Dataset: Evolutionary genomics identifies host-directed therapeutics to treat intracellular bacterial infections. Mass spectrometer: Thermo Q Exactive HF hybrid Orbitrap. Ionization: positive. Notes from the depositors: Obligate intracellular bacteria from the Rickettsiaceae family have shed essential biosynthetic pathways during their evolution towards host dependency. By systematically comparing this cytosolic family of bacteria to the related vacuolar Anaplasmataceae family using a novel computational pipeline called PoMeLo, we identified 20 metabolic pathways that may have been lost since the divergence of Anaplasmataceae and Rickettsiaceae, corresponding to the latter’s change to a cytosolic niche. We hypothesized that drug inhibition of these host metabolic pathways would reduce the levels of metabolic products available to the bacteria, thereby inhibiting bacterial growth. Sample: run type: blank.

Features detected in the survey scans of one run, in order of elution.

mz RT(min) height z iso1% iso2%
803.5431 3.52 2.8e6 1 54 15
464.3736 3.52 2.8e6 1 33 4
429.2403 3.52 1.9e6 1 30 -
422.3263 3.52 1.1e6 1 25 -
454.2929 3.52 1.0e6 1 29 -
1168.8507 3.52 9.8e5 1 53 24
450.3579 3.52 9.8e5 1 24 -
449.3375 3.52 9.3e5 1 30 -
571.4294 3.54 6.4e6 2 64 -
1124.8245 3.54 1.1e6 1 60 19
371.3156 3.55 9.9e5 1 28 -
393.2980 3.55 1.2e6 1 25 -
549.4162 3.56 5.5e6 2 59 -
1080.7983 3.56 1.2e6 1 63 20
527.4031 3.57 4.4e6 2 58 -
1036.7720 3.57 1.4e6 1 57 25
505.3899 3.59 3.4e6 2 61 -
992.7460 3.59 1.7e6 1 53 18
483.3769 3.61 2.3e6 2 64 -
948.7198 3.61 1.9e6 1 54 19
368.4251 3.62 8.8e6 1 26 4
904.6934 3.63 2.2e6 1 49 17
461.3635 3.63 7.2e5 2 48 -
450.2496 3.63 6.6e5 1 32 -
860.6672 3.65 2.2e6 1 47 15
816.6411 3.67 2.1e6 1 48 13
772.6150 3.70 2.1e6 1 44 12
728.5887 3.72 2.0e6 1 44 12
683.3139 3.72 9.3e5 1 34 -
684.5626 3.75 2.3e6 1 37 10
640.5364 3.78 2.1e6 1 39 8
675.6768 3.79 7.0e5 1 46 14
338.3417 3.79 2.4e6 1 24 3
360.3236 3.79 8.5e5 1 24 -
596.5100 3.81 1.9e6 1 37 8
471.1055 3.83 1.1e6 1 32 52
398.3994 3.85 1.3e7 1 28 4
552.4837 3.85 1.7e6 1 38 6
384.3836 3.85 2.1e6 1 28 4
508.4576 3.88 1.2e6 1 35 6
